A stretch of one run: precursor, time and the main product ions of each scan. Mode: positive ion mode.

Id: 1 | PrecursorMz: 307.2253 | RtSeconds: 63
MZ,I
111.120,6
138.968,6
170.958,7
179.070,7
194.993,6
195.032,6
197.022,7
199.016,9
227.879,6
227.903,6
228.886,6
230.884,7
230.964,6
246.898,6
248.967,8
249.054,7
263.903,23
265.218,8
265.913,7
275.049,8
305.174,7
305.230,6
307.222,100

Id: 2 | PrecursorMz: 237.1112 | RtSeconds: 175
MZ,I
59.934,4
98.971,4
107.083,6
111.047,4
116.001,4
121.101,4
123.117,4
127.045,5
135.045,4
140.014,4
149.058,4
151.077,4
154.062,4
162.063,10
174.034,4
179.113,4
184.080,4
189.140,4
191.072,5
192.105,4
193.115,6
196.037,4
196.079,4
197.097,4
197.973,4
199.072,4
206.106,4
207.068,4
212.035,4
215.096,7
218.103,5
218.957,4
219.100,12
219.143,6
220.101,5
237.110,100

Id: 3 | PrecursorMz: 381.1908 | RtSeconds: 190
MZ,I
109.101,6
111.081,5
111.114,5
121.103,6
137.051,6
139.085,5
149.100,5
158.158,5
191.146,6
193.122,5
199.123,5
202.117,5
203.104,100
203.182,5
204.107,19
205.056,5
221.116,13
224.082,5
225.135,6
233.152,5
239.135,8
243.097,6
247.139,5
249.123,5
256.127,5
263.138,5
275.329,6
276.136,5
301.185,7
316.972,6
327.152,5
353.216,6
361.199,6
363.134,5
379.177,7
381.189,11

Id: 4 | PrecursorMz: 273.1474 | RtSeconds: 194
MZ,I
113.924,5
124.992,5
131.082,5
138.061,6
139.118,6
142.964,6
145.098,9
149.048,7
160.138,5
164.991,6
172.162,6
189.087,5
193.049,6
193.122,6
194.995,5
203.102,20
205.121,6
207.070,6
207.130,7
219.069,6
231.135,5
232.137,7
244.108,5
247.047,6
248.774,6
249.110,6
253.110,5
253.157,5
255.089,5
256.101,5
262.112,6
265.100,5
265.133,6
271.142,5
271.188,27
273.145,100

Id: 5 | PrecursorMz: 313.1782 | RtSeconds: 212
MZ,I
90.125,5
101.139,6
121.106,5
128.062,4
131.039,4
139.003,4
151.124,4
161.130,5
172.118,5
174.066,7
177.163,4
182.103,4
187.117,4
187.150,4
193.169,6
194.943,4
199.120,4
200.772,4
203.094,7
207.148,5
208.094,5
208.157,5
213.155,5
232.894,4
232.942,4
233.145,5
235.135,4
258.202,5
270.126,4
273.144,4
276.950,4
290.127,4
293.285,5
309.098,4
311.164,5
313.177,100

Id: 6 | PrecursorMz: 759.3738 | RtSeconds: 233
MZ,I
161.118,7
207.128,6
226.950,6
243.053,6
256.175,6
272.325,7
304.763,6
313.188,6
345.167,6
362.175,5
371.139,6
377.922,6
380.209,7
384.088,5
395.219,5
397.231,5
421.374,5
432.809,6
437.192,100
438.199,39
439.199,14
441.210,7
453.261,5
456.683,5
470.797,6
481.009,6
483.300,5
486.214,5
517.240,6
520.169,6
546.785,6
589.255,5
628.371,5
734.363,6
756.397,6
757.381,6

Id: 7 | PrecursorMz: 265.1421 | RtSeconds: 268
MZ,I
55.895,11
73.028,6
105.072,6
123.090,10
123.119,7
124.994,6
135.080,7
135.119,8
150.039,6
152.942,7
159.980,6
161.090,8
194.912,7
205.156,7
211.108,6
214.144,6
215.141,6
219.097,41
220.108,12
223.075,8
229.161,6
230.101,7
234.848,7
236.844,7
245.133,6
246.225,8
247.172,10
248.125,7
254.867,6
255.096,7
255.904,7
257.119,6
260.924,8
263.124,14
263.161,7
265.141,100

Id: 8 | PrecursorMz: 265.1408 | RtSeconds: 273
MZ,I
98.975,8
107.085,7
110.065,10
123.119,8
124.954,9
147.118,13
151.070,9
154.012,9
158.097,7
165.022,10
165.128,8
167.007,10
175.155,7
195.090,8
200.919,8
205.008,8
207.148,9
212.093,11
215.185,10
219.097,13
221.079,9
222.060,8
223.031,9
226.927,9
232.927,17
236.085,11
244.947,8
247.163,10
248.182,10
250.186,8
251.125,10
255.105,9
255.990,8
263.125,34
263.166,19
265.141,100

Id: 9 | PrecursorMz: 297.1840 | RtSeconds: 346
MZ,I
97.065,7
121.102,6
123.121,8
136.118,6
139.005,7
139.899,7
141.066,6
155.106,5
157.063,5
158.966,7
164.212,6
169.063,5
171.111,8
172.089,6
175.152,7
176.078,6
180.115,7
187.147,6
190.124,7
203.094,9
214.109,6
214.910,6
215.145,7
217.073,6
221.121,6
231.123,6
232.933,6
245.131,7
249.154,8
251.195,6
261.137,10
273.101,6
279.233,8
281.189,6
295.170,8
297.182,100

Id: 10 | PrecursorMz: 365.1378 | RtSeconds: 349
MZ,I
83.878,8
109.101,8
148.090,13
152.190,10
158.958,9
159.115,10
161.092,11
163.074,10
182.073,8
209.146,9
221.127,9
226.921,10
226.951,10
233.115,10
267.166,11
271.058,8
285.070,8
297.081,8
297.186,45
298.183,8
300.889,11
302.190,12
304.173,8
320.112,8
327.188,8
327.894,11
341.873,9
345.208,8
352.733,9
353.717,8
354.654,10
360.253,9
362.235,8
362.686,10
363.203,13
365.134,100

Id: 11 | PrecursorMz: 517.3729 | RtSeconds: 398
MZ,I
108.053,11
151.116,9
162.939,10
179.067,9
187.068,8
202.057,7
233.121,9
238.058,13
251.056,10
253.211,8
259.101,12
283.172,7
312.794,8
315.135,8
317.695,9
333.014,9
378.166,10
393.140,12
397.445,8
400.140,8
407.219,9
417.074,10
421.349,9
421.827,8
429.193,10
430.881,8
439.301,9
447.137,9
467.826,9
475.234,8
477.049,9
482.801,9
497.390,8
504.835,10
509.600,11
517.371,100

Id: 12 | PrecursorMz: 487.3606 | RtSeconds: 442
MZ,I
121.095,7
132.057,8
139.036,8
155.074,7
163.115,7
209.132,8
215.133,9
217.049,8
219.048,8
225.149,7
273.153,9
284.181,7
294.148,8
301.222,9
307.225,8
311.099,8
320.233,7
325.221,9
351.919,7
351.956,8
352.670,7
352.879,7
371.887,7
384.263,8
405.438,8
411.221,9
418.876,7
419.174,9
444.854,7
445.358,7
448.383,7
449.083,7
455.781,9
460.215,7
484.369,8
487.361,100

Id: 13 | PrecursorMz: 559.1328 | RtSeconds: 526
MZ,I
205.122,9
226.945,11
227.128,11
261.980,8
263.119,7
264.201,8
288.916,14
289.921,8
292.265,6
301.206,16
301.228,7
302.876,10
327.300,9
344.853,9
354.935,7
356.916,8
377.865,7
416.140,7
416.173,9
424.901,12
444.888,8
490.119,9
502.000,8
509.565,8
519.076,8
519.230,9
540.409,7
555.552,7
557.186,7
559.133,100

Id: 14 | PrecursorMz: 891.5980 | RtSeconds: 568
MZ,I
139.038,5
156.149,4
158.955,4
174.934,6
226.956,5
274.187,4
292.924,5
351.229,4
368.070,5
375.207,4
393.232,4
408.205,30
409.210,10
410.219,4
421.231,5
438.100,5
449.286,6
463.235,7
463.865,6
465.274,100
466.278,38
466.346,6
466.540,6
466.676,4
467.281,20
467.525,4
468.267,7
468.558,5
491.076,4
531.332,4
705.203,4
711.746,6
782.702,5
834.783,6
889.407,5
889.559,4

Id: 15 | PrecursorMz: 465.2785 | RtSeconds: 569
MZ,I
143.069,6
158.961,7
177.158,6
192.028,5
194.821,5
226.952,6
239.147,6
240.272,5
246.917,5
262.919,7
270.309,5
284.229,6
300.181,7
313.175,5
317.973,6
335.055,5
335.209,5
362.835,8
362.934,7
373.875,7
377.220,7
383.832,6
390.206,5
408.210,25
409.208,15
410.216,12
411.228,7
412.224,6
427.106,5
432.802,5
438.152,5
441.842,8
460.148,5
462.996,8
463.284,5
465.278,100

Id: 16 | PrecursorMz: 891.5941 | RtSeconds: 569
MZ,I
217.158,9
226.950,13
239.172,7
288.936,11
343.185,8
362.926,5
365.106,10
408.207,55
409.070,8
409.154,7
409.219,24
410.219,6
440.822,7
441.278,8
459.841,7
463.965,8
465.275,100
465.858,8
466.279,47
466.538,13
466.919,8
467.280,18
467.907,6
468.277,18
468.315,5
488.865,8
560.513,7
620.821,8
622.886,9
704.782,8
855.453,7

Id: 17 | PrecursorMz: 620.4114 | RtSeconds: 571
MZ,I
151.072,9
192.097,9
209.112,11
226.954,21
261.108,10
263.186,12
264.276,11
266.195,13
302.163,10
307.232,10
340.369,16
341.362,11
341.748,10
347.167,10
348.786,9
369.209,10
420.888,9
423.210,19
424.214,11
465.925,10
486.868,9
509.286,10
517.788,14
560.804,13
584.384,9
586.618,19
591.836,13
595.877,12
604.596,41
605.602,8
617.410,15
617.445,16
617.506,10
617.917,9
618.431,12
620.408,100

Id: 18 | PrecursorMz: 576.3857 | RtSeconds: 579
MZ,I
135.003,6
158.962,7
177.115,8
192.108,9
226.950,13
245.109,8
253.297,12
254.134,7
260.886,9
306.890,9
306.918,10
320.857,8
362.933,6
366.903,7
371.346,8
402.297,8
410.749,7
438.196,8
445.770,9
472.786,6
480.551,7
510.859,8
511.318,9
529.741,7
531.805,6
533.031,6
540.825,7
544.075,12
565.376,8
565.882,9
566.366,8
573.406,25
573.445,12
574.323,8
574.401,11
576.385,100

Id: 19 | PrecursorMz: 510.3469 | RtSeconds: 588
MZ,I
114.131,8
158.967,13
166.088,7
226.949,12
232.124,10
254.138,7
256.303,7
260.896,6
284.296,7
304.914,6
306.894,6
307.160,6
319.128,7
329.245,6
336.267,9
336.928,8
373.218,7
442.328,6
442.868,9
443.392,10
444.891,6
445.890,7
466.361,6
479.254,7
482.291,8
489.797,9
499.349,7
499.859,9
506.861,9
507.378,6
508.359,10
508.582,30
510.345,100

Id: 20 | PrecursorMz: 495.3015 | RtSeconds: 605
MZ,I
158.963,11
184.888,21
185.178,14
189.981,12
209.083,14
216.920,17
225.920,13
226.894,13
226.950,82
271.304,19
283.788,10
294.941,20
311.847,15
315.824,13
356.907,10
358.148,12
360.158,15
362.923,42
382.827,10
406.307,12
430.926,14
441.928,14
444.061,10
451.782,13
453.791,13
489.801,13
492.562,14
493.549,8
495.299,100

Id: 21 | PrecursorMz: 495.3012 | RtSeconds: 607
MZ,I
90.975,2
158.964,2
184.891,2
199.069,2
226.870,2
226.950,17
235.128,2
258.160,2
265.124,2
269.847,2
270.320,2
276.003,2
288.918,3
290.921,3
294.934,2
302.890,2
311.261,2
312.164,2
312.808,2
345.807,2
362.930,3
375.168,2
380.888,2
381.300,2
384.185,2
407.745,2
412.243,2
456.108,2
462.096,2
486.824,2
487.848,2
492.544,3
493.267,2
493.332,2
493.533,2
495.299,100

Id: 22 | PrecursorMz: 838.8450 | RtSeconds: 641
MZ,I
137.867,7
158.963,17
226.952,100
228.952,10
250.894,6
291.188,6
294.942,6
295.947,7
301.182,6
362.928,18
420.731,9
421.323,6
430.912,15
441.371,9
456.855,7
457.247,7
466.220,6
468.789,7
479.119,6
498.904,16
524.790,7
530.798,6
548.973,7
566.887,16
567.894,11
569.373,9
570.392,9
583.241,7
702.862,15
704.139,6
704.989,7
727.790,7
738.277,6
770.513,7
770.843,7
836.396,6

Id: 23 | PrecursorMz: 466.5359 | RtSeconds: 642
MZ,I
149.019,5
202.844,6
203.985,6
207.188,6
226.949,10
241.055,5
242.287,6
326.817,7
352.811,5
358.351,5
424.160,5
428.273,5
463.191,5
463.778,5
466.533,100

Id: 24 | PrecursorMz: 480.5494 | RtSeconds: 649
MZ,I
143.999,12
172.120,7
228.272,5
236.951,5
263.122,5
296.313,8
316.164,8
320.903,6
343.151,5
398.009,6
413.254,7
440.979,5
441.201,5
441.298,100
442.296,26
443.312,7
447.065,6
465.504,5
478.289,6
480.551,57

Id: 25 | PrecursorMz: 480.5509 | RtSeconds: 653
MZ,I
196.829,7
203.179,6
226.951,7
230.923,8
233.094,6
254.858,6
285.333,6
315.150,7
320.861,6
322.842,8
325.782,8
326.324,6
328.723,6
344.971,7
384.443,6
413.133,6
440.900,6
441.297,100
442.296,27
442.461,9
442.502,7
443.306,6
477.271,6
478.450,6
480.549,27

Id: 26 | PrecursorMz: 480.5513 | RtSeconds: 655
MZ,I
111.110,4
146.119,4
171.010,6
178.961,4
228.276,6
242.279,4
315.144,4
346.998,4
353.094,3
360.852,4
388.856,4
393.016,3
425.086,3
435.274,3
438.132,4
441.299,100
442.301,26
442.771,3
443.303,7
477.273,4
477.317,4
478.766,5
480.551,31

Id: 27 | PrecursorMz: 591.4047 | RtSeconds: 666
MZ,I
108.051,8
183.095,8
184.913,8
226.951,16
250.923,8
253.874,8
287.037,9
317.202,7
323.157,8
347.334,8
354.283,8
377.203,8
388.839,9
389.859,8
391.224,100
391.272,7
392.225,18
393.233,9
417.279,24
419.219,12
432.294,60
433.272,7
433.306,16
448.295,32
449.292,28
450.302,8
456.830,11
476.289,21
477.292,10
477.431,7
524.823,12
533.365,9
555.340,7
588.722,8
589.393,27
591.402,38

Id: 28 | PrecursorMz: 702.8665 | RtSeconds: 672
MZ,I
90.975,8
158.963,33
226.954,34
242.093,11
270.974,7
275.158,7
286.309,7
294.929,12
306.131,8
316.147,8
320.868,7
361.161,9
362.927,37
366.236,9
368.655,8
369.248,9
384.182,11
388.855,7
399.198,8
430.914,100
431.922,14
432.919,13
469.680,7
498.904,41
530.842,7
566.887,20
569.360,7
569.398,7
584.890,7
589.941,7
636.543,13
638.360,8
669.455,13
669.961,7
670.462,7
699.739,11

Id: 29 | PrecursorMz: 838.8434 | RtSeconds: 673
MZ,I
149.027,11
158.961,12
226.950,100
227.957,15
228.956,9
243.929,9
274.174,8
291.189,9
301.206,10
303.230,9
336.937,8
362.921,21
363.935,8
410.996,12
420.929,11
430.909,29
431.890,10
452.939,10
498.895,29
500.944,8
501.033,9
505.847,9
525.622,8
555.238,8
566.890,44
583.249,22
585.323,12
618.798,10
634.881,17
635.883,9
673.453,9
680.450,9
691.816,10
702.865,40
705.494,9
770.849,11

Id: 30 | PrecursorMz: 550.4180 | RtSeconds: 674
MZ,I
101.089,8
117.064,9
139.109,9
143.102,10
144.867,9
145.095,11
145.114,10
158.961,11
177.179,10
200.947,9
204.154,10
211.140,9
215.145,9
227.957,9
239.196,10
282.278,9
293.219,9
305.135,24
324.318,10
350.196,9
407.496,9
441.215,28
441.296,13
442.310,10
460.355,10
464.517,14
475.310,9
497.278,100
498.288,32
547.478,10
547.843,9
548.327,10
548.457,9
548.579,11
548.850,9
550.415,19

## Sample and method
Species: Cyanobacteria
Mass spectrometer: maXis
Study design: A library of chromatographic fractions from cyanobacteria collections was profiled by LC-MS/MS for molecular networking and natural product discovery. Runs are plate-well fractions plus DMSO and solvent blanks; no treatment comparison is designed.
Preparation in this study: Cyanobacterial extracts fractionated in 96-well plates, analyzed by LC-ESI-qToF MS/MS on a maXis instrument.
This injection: method: LC-ESI-qToF MS/MS, maXis
Dataset: Cyanobacteria
